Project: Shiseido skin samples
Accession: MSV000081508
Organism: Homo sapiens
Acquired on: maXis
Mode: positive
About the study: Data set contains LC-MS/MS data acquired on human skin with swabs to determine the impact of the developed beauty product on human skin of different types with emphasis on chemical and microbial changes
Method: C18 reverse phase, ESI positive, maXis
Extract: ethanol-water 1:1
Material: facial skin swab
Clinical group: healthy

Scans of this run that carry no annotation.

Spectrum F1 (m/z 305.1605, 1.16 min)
Ion m/z	Intensity
105.0337	0.086
165.0760	0.097
171.0660	0.082
188.0176	0.102
189.0432	0.096
193.0548	0.094
206.0816	0.082
209.0708	0.102
217.9107	0.099
219.0582	0.092
228.8836	0.101
247.0777	0.083
248.9358	0.074
250.0585	0.123
267.1054	0.070
269.9226	0.288
278.0513	0.113
285.0182	0.073
287.0437	0.083
289.1151	0.111
303.0913	0.084
305.1585	1.000

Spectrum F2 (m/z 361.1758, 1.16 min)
Ion m/z	Intensity
112.0887	0.130
157.0817	0.615
158.0947	0.119
158.9697	0.140
175.1249	0.189
185.1625	0.168
213.1604	0.108
214.1637	0.140
226.0556	0.248
227.0388	0.233
237.0537	0.352
254.1199	0.166
265.1176	0.109
267.0763	0.176
269.9144	0.158
275.1000	0.103
284.1161	0.153
289.1682	0.256
338.9134	0.117
340.9212	0.129
345.1260	0.232
361.1756	1.000

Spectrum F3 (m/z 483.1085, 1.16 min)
Ion m/z	Intensity
157.0809	0.109
204.9693	0.089
254.0962	0.084
256.9991	0.129
275.0166	0.144
293.0201	0.132
303.0028	0.081
311.0069	0.080
315.8593	0.104
321.0147	0.204
329.0120	0.101
335.0629	0.076
347.0205	0.083
363.0984	0.141
370.8044	0.091
391.0949	1.000
392.0998	0.334
397.9265	0.096
409.1161	0.077
437.1012	0.103
464.8741	0.127
465.8748	0.091

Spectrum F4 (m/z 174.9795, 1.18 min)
Ion m/z	Intensity
106.9914	0.062
110.0088	0.070
116.0142	0.048
120.0329	0.098
125.0033	0.072
125.0523	0.076
133.0178	0.218
134.0625	0.078
138.9639	0.036
140.0607	0.053
144.0268	0.087
151.0284	0.100
153.0340	0.060
154.0753	1.000
155.0782	0.055
156.9771	0.140
163.0737	0.059
169.0397	0.065
174.9835	0.704

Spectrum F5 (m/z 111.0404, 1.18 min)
Ion m/z	Intensity
88.0193	0.044
88.5279	0.155
90.5270	0.119
97.0302	1.000
98.5116	0.803
99.5317	0.948
100.5364	0.197
109.0383	0.197

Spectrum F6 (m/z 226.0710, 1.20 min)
Ion m/z	Intensity
136.1180	0.093
139.0312	0.076
140.0334	0.094
149.0606	0.059
154.0785	0.027
160.9648	0.119
174.9871	0.091
179.0638	0.080
184.9645	0.033
186.9759	0.073
190.9442	0.109
191.2457	0.047
192.1151	0.110
197.0136	0.068
197.0581	0.094
198.0764	0.028
202.9856	0.049
207.9841	0.054
208.1428	0.096
209.0208	0.059
226.0686	1.000

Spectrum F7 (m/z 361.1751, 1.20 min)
Ion m/z	Intensity
128.0805	0.104
157.0809	0.139
159.0902	0.109
206.1547	0.080
209.0902	0.086
212.0856	0.115
226.0742	0.285
226.1161	0.124
248.9055	0.091
252.9793	0.077
254.9177	0.080
258.0244	0.125
264.0963	0.079
269.1381	0.091
271.9174	0.097
288.0107	0.117
289.1493	0.669
291.1635	0.085
297.2013	0.088
332.2226	0.131
359.2662	0.091
361.1715	1.000

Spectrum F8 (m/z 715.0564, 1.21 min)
Ion m/z	Intensity
369.8839	0.151
374.8234	0.212
375.8234	0.138
388.9813	0.233
389.9856	0.127
392.8288	0.207
410.8429	0.415
412.8409	0.163
428.8537	0.269
446.8689	0.438
447.8653	0.189
448.8597	0.136
464.8744	0.706
465.8688	0.343
466.9578	0.230
484.9615	0.347
576.3738	0.125
579.9306	0.162
580.9664	1.000
581.9532	0.255
581.9971	0.134
582.9525	0.149

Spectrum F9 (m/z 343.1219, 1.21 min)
Ion m/z	Intensity
98.0608	0.202
127.0481	0.228
133.0851	0.249
157.0902	0.265
191.0584	1.000
209.0710	0.377
219.0620	0.194
223.9240	0.194
224.1005	0.194
225.8487	0.424
227.0345	0.830
245.0533	0.326
249.1032	0.279
253.0082	0.249
270.0181	0.188
271.0232	0.170
272.0010	0.228
283.0552	0.292
307.1406	0.507
307.1696	0.310
340.8686	0.188
343.1219	0.647

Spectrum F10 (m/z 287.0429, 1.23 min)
Ion m/z	Intensity
124.9542	0.082
133.0814	0.116
145.0837	0.078
154.0760	1.000
157.0819	0.326
205.1032	0.092
207.0761	0.099
207.1223	0.086
209.0774	0.102
219.0966	0.142
228.1281	0.089
241.0367	0.409
251.9033	0.090
253.9317	0.086
258.0452	0.114
258.9479	0.078
259.0522	0.087
267.0658	0.105
269.1542	0.281
271.1635	0.162
275.2022	0.079
285.0718	0.083

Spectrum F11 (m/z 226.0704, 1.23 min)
Ion m/z	Intensity
115.0845	0.037
154.0403	0.062
177.9251	0.141
179.1205	0.087
180.0683	0.083
184.9726	0.282
186.9385	0.091
197.0786	0.079
198.0814	0.115
202.9837	0.087
204.9484	0.066
207.9827	0.041
209.0565	0.066
226.0674	1.000

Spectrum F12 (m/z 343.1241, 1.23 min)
Ion m/z	Intensity
89.0598	0.182
109.0369	0.155
157.0804	0.143
158.0926	0.130
173.0552	0.144
191.0590	0.200
207.1184	0.133
209.0715	0.475
212.9291	0.165
221.0761	0.122
224.9844	0.144
227.0328	0.358
229.0426	0.133
234.1003	0.114
241.0555	0.130
264.0725	0.108
295.1841	0.087
297.1154	0.095
303.0027	0.181
307.1444	1.000
324.1483	0.120
341.2588	0.184

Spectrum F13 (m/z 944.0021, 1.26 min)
Ion m/z	Intensity
633.4010	0.072
634.4617	0.076
670.6575	0.125
682.2296	0.058
729.9547	0.069
742.9250	0.061
759.6387	0.031
789.9912	0.080
843.8923	0.068
848.9877	0.053
895.9730	0.039
943.9911	1.000

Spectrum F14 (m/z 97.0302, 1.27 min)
Ion m/z	Intensity
97.0104	1.000

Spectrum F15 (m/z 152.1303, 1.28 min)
Ion m/z	Intensity
114.0006	0.091
115.0088	0.129
116.9749	0.101
117.0946	0.319
125.0027	0.136
129.0079	0.158
134.0575	0.208
134.9859	0.060
135.1012	1.000
149.0090	0.081

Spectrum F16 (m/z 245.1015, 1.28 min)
Ion m/z	Intensity
93.0736	0.089
152.0694	0.082
173.0699	0.062
212.9151	0.095
216.9704	0.076
219.9954	0.125
235.0899	0.077
240.9321	0.112
245.1000	1.000

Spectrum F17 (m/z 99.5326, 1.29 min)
Ion m/z	Intensity
88.0233	1.000
90.8982	0.030
97.0272	0.160

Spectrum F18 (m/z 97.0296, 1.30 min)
Ion m/z	Intensity
74.9793	0.973
78.9962	1.000

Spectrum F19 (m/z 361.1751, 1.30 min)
Ion m/z	Intensity
130.0655	0.219
144.0638	0.178
159.0934	0.300
211.1015	0.272
213.1668	0.183
226.0674	0.317
226.1224	0.208
245.8671	0.236
248.9409	0.331
252.8743	0.247
254.9469	0.214
264.8440	0.278
272.9924	0.233
289.1461	1.000
301.1110	0.253
301.1680	0.236
304.3682	0.272
307.0763	0.194
318.9028	0.172
323.8772	0.181
342.4062	0.189
342.8992	0.164

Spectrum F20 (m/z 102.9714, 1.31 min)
Ion m/z	Intensity
84.9605	1.000
88.0267	0.826
102.9748	0.657

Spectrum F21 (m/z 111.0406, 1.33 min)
Ion m/z	Intensity
79.0197	0.661
88.0248	1.000
97.0296	0.332
98.9865	0.265
100.0328	0.443

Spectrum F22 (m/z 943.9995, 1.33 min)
Ion m/z	Intensity
78.9165	0.027
181.0840	0.155
456.4483	0.105
476.7227	0.124
726.6749	0.134
753.6533	0.097
770.8513	0.147
790.9882	0.105
795.7401	0.074
801.6420	0.094
804.6428	0.123
837.6536	0.054
849.7310	0.051
853.1981	0.094
943.9969	1.000

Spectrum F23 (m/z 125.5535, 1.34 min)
Ion m/z	Intensity
78.9984	0.467
84.9603	0.671
88.9509	0.438
89.9646	0.304
97.0089	0.288
99.0037	0.821
102.9720	0.246
105.0385	1.000
108.9742	0.408
114.0457	0.483
115.0081	0.446
116.0042	0.659
120.9772	0.292

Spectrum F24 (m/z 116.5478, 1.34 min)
Ion m/z	Intensity
96.0393	0.186
97.0376	0.233
105.0383	1.000
114.0446	0.607

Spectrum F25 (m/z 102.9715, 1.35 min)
Ion m/z	Intensity
84.9611	1.000
85.9649	0.174
102.9685	0.340

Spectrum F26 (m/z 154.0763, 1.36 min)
Ion m/z	Intensity
96.0316	0.145
97.0084	0.049
100.9940	0.031
105.0398	0.176
114.0431	0.109
115.0104	0.075
116.0476	0.039
125.0059	0.032
125.0438	0.013
126.0069	0.015
128.0532	0.007
130.0484	0.034
133.0299	0.024
134.0568	0.091
134.9437	0.018
136.1029	0.061
142.9864	0.028
151.0271	0.087
152.0249	0.028
154.0766	1.000

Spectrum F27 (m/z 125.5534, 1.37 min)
Ion m/z	Intensity
84.9599	0.216
88.9539	0.379
89.9627	0.226
99.0030	0.119
105.0396	1.000
106.9647	0.236
106.9978	0.166
107.9751	0.265
115.0109	0.109
117.0026	0.262

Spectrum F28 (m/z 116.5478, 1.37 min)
Ion m/z	Intensity
87.0045	0.184
96.0372	0.173
105.0400	1.000
114.0436	0.633
115.0066	0.089

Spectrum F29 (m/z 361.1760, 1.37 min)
Ion m/z	Intensity
116.0707	0.102
138.0920	0.109
141.0658	0.132
171.0906	0.133
187.0617	0.099
199.1853	0.094
212.0918	0.149
216.9056	0.094
263.1098	0.093
267.0141	0.099
289.1596	0.114
291.1633	0.094
302.1221	0.112
313.1334	0.132
314.0492	0.101
331.2290	0.124
336.8841	0.114
337.8718	0.100
351.3735	0.095
357.9205	0.098
359.1971	0.098
361.1769	1.000

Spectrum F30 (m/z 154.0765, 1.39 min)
Ion m/z	Intensity
74.9736	0.053
97.9386	0.012
100.9895	0.046
105.0401	0.104
114.0438	0.052
115.0043	0.030
116.9839	0.044
117.0374	0.040
124.9641	0.029
125.0044	0.036
125.0552	0.133
131.0003	0.029
132.0482	0.040
133.0177	0.070
134.0591	0.094
136.1042	0.058
143.9965	0.008
144.0407	0.032
144.1251	0.010
151.0272	0.149
154.0741	1.000

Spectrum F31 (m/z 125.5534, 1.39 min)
Ion m/z	Intensity
88.9628	0.391
97.0074	0.872
99.0032	1.000
105.0365	0.575
106.9915	0.528
107.9743	0.387
108.0203	0.372
114.0458	0.382
115.0092	0.434
115.9841	0.391
117.0160	0.306
120.0099	0.429

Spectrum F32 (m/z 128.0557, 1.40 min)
Ion m/z	Intensity
78.0262	0.185
87.0314	0.226
96.0394	0.166
99.0061	0.174
105.0381	1.000
106.0396	0.195
114.0444	0.433
115.0070	0.099
116.0074	0.070
116.9243	0.067
123.0495	0.286

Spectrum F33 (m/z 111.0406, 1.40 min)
Ion m/z	Intensity
74.9686	0.708
79.0202	0.521
87.9135	0.158
88.0244	0.912
97.0293	1.000
99.0142	0.620
101.8925	0.187

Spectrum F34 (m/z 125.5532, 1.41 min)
Ion m/z	Intensity
88.9547	0.530
97.0093	0.405
99.0087	0.419
102.9717	0.429
105.0383	0.346
114.0436	1.000
117.0084	0.461
118.0054	0.493

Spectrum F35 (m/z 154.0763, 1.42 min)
Ion m/z	Intensity
105.0398	0.046
106.9902	0.055
107.9956	0.028
114.0464	0.075
115.0069	0.033
116.0091	0.019
116.9830	0.024
124.9733	0.040
125.0026	0.077
125.1672	0.033
126.0533	0.008
133.0174	0.212
134.0613	0.153
141.0536	0.060
142.9829	0.046
144.0265	0.040
151.0264	0.045
154.0754	1.000

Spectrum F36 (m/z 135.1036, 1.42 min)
Ion m/z	Intensity
117.0919	1.000
123.0090	0.862

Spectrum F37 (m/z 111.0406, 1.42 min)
Ion m/z	Intensity
88.0262	0.252
91.9368	0.169
97.0290	1.000
99.0141	0.548

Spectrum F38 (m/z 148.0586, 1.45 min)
Ion m/z	Intensity
105.0370	1.000
105.0730	0.219
107.0490	0.230
114.0423	0.674
115.0445	0.212
117.0454	0.456
120.9798	0.170
126.0538	0.200
127.9770	0.151
130.0090	0.153
138.9906	0.468
139.0510	0.653
141.0900	0.084
148.0581	0.414

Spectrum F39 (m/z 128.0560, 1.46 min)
Ion m/z	Intensity
87.0289	0.408
96.0331	0.546
99.0055	0.245
105.0089	0.088
105.0377	1.000
105.1057	0.431
107.0356	0.337
114.0437	0.703
115.0092	0.732
116.9851	0.311
117.0130	0.585
117.0532	0.709
117.9985	0.196
118.9238	0.245
126.0482	0.386

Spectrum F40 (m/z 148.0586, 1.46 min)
Ion m/z	Intensity
87.0322	0.275
88.9537	0.363
96.0320	0.279
102.9888	0.206
105.0393	0.453
106.0332	0.234
117.0352	0.103
120.0229	0.163
126.0524	0.225
130.0051	0.105
133.0258	0.247
134.9962	0.288
135.9736	0.281
137.0475	0.077
139.0507	1.000
148.0558	0.393

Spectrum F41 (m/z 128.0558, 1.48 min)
Ion m/z	Intensity
96.0317	0.158
97.9952	0.114
99.0019	0.097
105.0394	0.830
105.1330	0.080
108.9058	0.048
114.0441	1.000
115.0028	0.097
118.0307	0.120
122.0175	0.118
126.0518	0.135

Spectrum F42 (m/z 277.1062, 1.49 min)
Ion m/z	Intensity
149.0136	0.053
198.9305	0.091
198.9596	0.057
205.0127	0.050
219.0599	0.056
230.9279	0.096
231.0252	0.052
231.1105	0.072
232.9294	0.079
233.0756	0.085
234.9449	0.127
235.0228	0.062
237.0608	0.278
239.9311	0.106
240.1441	0.070
241.0955	0.078
248.9401	0.103
251.0841	0.051
266.9545	0.139
269.9070	0.089
269.9215	0.086
277.1035	1.000

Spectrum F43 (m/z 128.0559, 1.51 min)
Ion m/z	Intensity
95.0337	0.208
99.0015	0.464
105.0376	1.000
106.9982	0.033
108.9877	0.277
113.9091	0.203
114.0442	0.749
114.1473	0.112
115.0095	0.381
117.0161	0.234
125.0090	0.282
126.0549	0.485

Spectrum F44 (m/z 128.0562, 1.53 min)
Ion m/z	Intensity
87.0325	0.225
96.0325	0.221
105.0423	0.389
105.0891	0.132
106.0351	0.351
114.0448	1.000
114.0878	0.229
115.0085	0.162

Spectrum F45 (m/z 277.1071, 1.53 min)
Ion m/z	Intensity
163.0268	0.098
171.1169	0.098
174.8900	0.083
182.9184	0.061
198.9291	0.070
200.0595	0.110
203.9137	0.070
208.1307	0.074
212.9164	0.104
216.9431	0.187
216.9710	0.065
228.9389	0.093
234.9542	0.337
235.0228	0.118
237.0640	0.184
248.9447	0.156
249.9458	0.071
252.9599	0.186
260.9106	0.085
266.9502	0.113
268.9482	0.069
277.1073	1.000

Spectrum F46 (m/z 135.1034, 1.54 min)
Ion m/z	Intensity
113.0346	0.619
117.0925	0.574
120.9844	0.652
124.9752	1.000
131.9747	0.761

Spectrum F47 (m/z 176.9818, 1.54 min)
Ion m/z	Intensity
113.0086	0.223
125.0039	0.125
130.0072	0.210
130.1049	0.220
142.9583	0.149
153.0335	0.276
156.9735	0.166
158.9718	0.169
159.9773	0.318
167.0593	0.291
171.0317	0.213
174.9770	0.171
176.9849	1.000

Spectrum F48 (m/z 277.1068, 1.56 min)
Ion m/z	Intensity
191.0584	0.039
192.9031	0.063
194.9097	0.105
198.9592	0.096
212.9229	0.057
219.0561	0.091
221.9245	0.061
229.0267	0.076
231.9347	0.050
235.0266	0.035
237.0673	0.101
239.9234	0.037
243.9233	0.040
247.0750	0.045
248.9588	0.034
258.0427	0.037
258.9716	0.052
265.9562	0.071
266.9532	0.051
268.9464	0.071
269.9192	0.096
277.1056	1.000

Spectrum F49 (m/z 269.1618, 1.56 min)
Ion m/z	Intensity
117.0925	0.127
145.0874	0.239
151.1033	0.146
157.0863	0.268
163.0947	0.255
189.9769	0.158
198.9368	0.169
199.1008	0.190
203.9161	0.243
212.9155	0.183
213.0612	0.166
215.0202	0.166
216.9365	0.248
226.9469	0.171
232.9215	0.164
234.9518	0.551
237.8713	0.150
239.1514	0.292
250.9439	0.283
252.9634	0.507
257.1459	0.171
269.1592	1.000

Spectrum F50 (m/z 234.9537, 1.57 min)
Ion m/z	Intensity
98.0604	0.137
112.9892	0.054
115.0055	0.086
149.0130	0.066
151.0285	0.093
171.0429	0.086
173.0520	0.073
181.0142	0.115
189.0425	0.051
191.0592	0.379
198.9315	0.183
207.0281	0.134
207.0580	0.169
209.0732	0.227
214.0589	0.091
216.0535	0.040
216.9411	0.377
217.9345	0.098
219.0526	0.949
234.9520	1.000

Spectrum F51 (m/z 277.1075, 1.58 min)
Ion m/z	Intensity
111.0779	0.072
177.9964	0.077
180.9208	0.106
194.9075	0.058
197.0036	0.049
203.9109	0.062
216.9740	0.107
230.9363	0.091
234.9582	0.053
237.0664	0.096
237.1125	0.057
242.9099	0.091
248.9442	0.083
249.0638	0.048
250.9298	0.068
254.9395	0.076
256.9156	0.056
259.9724	0.069
260.9150	0.137
266.9489	0.122
268.9633	0.060
277.1062	1.000

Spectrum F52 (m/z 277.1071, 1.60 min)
Ion m/z	Intensity
84.9653	0.061
194.9105	0.085
198.9315	0.071
212.9209	0.066
213.9171	0.089
217.9361	0.054
219.0539	0.126
221.9212	0.076
222.9171	0.048
224.8916	0.070
230.9271	0.069
232.9883	0.065
233.0638	0.052
234.9512	0.052
237.0623	0.161
247.0554	0.063
248.9375	0.062
252.9655	0.100
260.9221	0.068
266.9549	0.214
273.9827	0.062
277.1047	1.000

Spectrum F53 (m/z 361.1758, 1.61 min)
Ion m/z	Intensity
105.0362	0.730
128.0870	0.650
163.0595	0.762
175.1274	0.825
181.0747	0.611
184.1051	0.841
210.0900	0.746
231.1078	0.778
236.1001	1.000
263.9220	0.786
274.3447	0.595
290.8960	0.659
291.1523	0.595
302.1245	0.690
308.9050	0.897
310.8691	0.786
326.1463	0.674
328.1643	0.746
330.9448	0.650
345.9063	0.674
351.9507	0.730
359.2087	0.698

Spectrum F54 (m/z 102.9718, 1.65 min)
Ion m/z	Intensity
79.0191	0.257
84.9600	1.000
85.0296	0.110
86.0009	0.077
88.0253	0.332
97.0256	0.051

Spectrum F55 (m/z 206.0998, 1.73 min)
Ion m/z	Intensity
117.0399	0.317
132.9552	0.059
139.0526	1.000
145.0985	0.176
148.0571	0.364
152.9541	0.251
177.0493	0.183
186.9340	0.151
186.9704	0.249
194.9155	0.190
200.9885	0.161

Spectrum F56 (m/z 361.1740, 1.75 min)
Ion m/z	Intensity
128.0821	0.201
212.0931	0.448
230.0993	0.174
236.8861	0.129
238.0896	0.151
246.8344	0.129
255.9101	0.143
263.1045	0.304
270.8137	0.130
284.1194	0.133
289.1490	0.214
302.1187	0.147
311.9217	0.150
313.1014	0.147
331.2122	0.169
332.9897	0.117
339.1071	0.110
345.1242	0.223
346.0865	0.142
348.8693	0.154
349.1580	0.138
361.1747	1.000

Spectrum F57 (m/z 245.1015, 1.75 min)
Ion m/z	Intensity
134.9389	0.067
162.9350	0.142
199.0446	0.073
202.9803	0.102
216.9725	0.103
240.0217	0.064
245.0992	1.000

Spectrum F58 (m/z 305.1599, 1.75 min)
Ion m/z	Intensity
136.0712	0.073
158.0864	0.051
205.1163	0.045
217.0951	0.045
242.0804	0.026
252.8458	0.056
264.0782	0.053
266.9490	0.059
268.9865	0.066
275.8921	0.039
284.9670	0.076
286.9403	0.071
287.1183	0.071
287.9362	0.033
293.1875	0.039
294.9107	0.049
303.1282	0.060
305.1574	1.000

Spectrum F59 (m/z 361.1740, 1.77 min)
Ion m/z	Intensity
128.0811	0.087
146.0898	0.067
175.1203	0.060
187.0623	0.059
195.0705	0.059
213.0943	0.053
217.0978	0.065
231.1014	0.122
255.1129	0.055
261.8748	0.056
263.1128	0.233
273.8664	0.063
274.9237	0.053
284.8813	0.053
289.1515	0.075
299.9031	0.053
302.1234	0.064
310.1880	0.068
318.8658	0.055
331.2283	0.085
345.1267	0.118
361.1747	1.000

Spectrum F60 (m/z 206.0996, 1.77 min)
Ion m/z	Intensity
117.0370	0.195
139.0518	1.000
141.0489	0.249
148.0647	0.365
169.0411	0.103
170.9767	0.077
186.9652	0.243
186.9894	0.184
188.9414	0.121
188.9709	0.138
200.9862	0.097

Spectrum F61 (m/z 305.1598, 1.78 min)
Ion m/z	Intensity
166.0856	0.124
207.0510	0.072
209.0675	0.089
221.0954	0.048
235.0454	0.072
248.9448	0.062
251.9286	0.120
256.0974	0.043
259.9856	0.089
261.1247	0.165
267.9176	0.100
276.9195	0.051
285.1463	0.060
286.9244	0.057
288.0452	0.087
303.1373	0.067
305.1587	1.000

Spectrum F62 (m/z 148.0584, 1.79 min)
Ion m/z	Intensity
84.9592	0.040
105.0386	0.125
113.0361	0.122
114.0460	0.061
117.0375	0.072
119.0044	0.055
126.0469	0.287
130.0067	0.045
132.0015	0.048
133.0145	0.064
135.9741	0.109
139.0519	1.000
140.0570	0.150
145.0198	0.102
148.0571	0.698

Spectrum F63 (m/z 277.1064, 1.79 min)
Ion m/z	Intensity
136.0802	0.034
139.0359	0.050
170.0097	0.025
181.9218	0.023
198.9323	0.023
212.9163	0.035
218.0211	0.033
230.9341	0.034
234.9586	0.106
237.8416	0.021
237.9328	0.028
248.1207	0.036
248.9380	0.032
251.0604	0.031
251.0802	0.027
251.9140	0.025
252.9599	0.111
257.9647	0.022
258.9255	0.030
266.9582	0.109
267.9203	0.030
277.1047	1.000
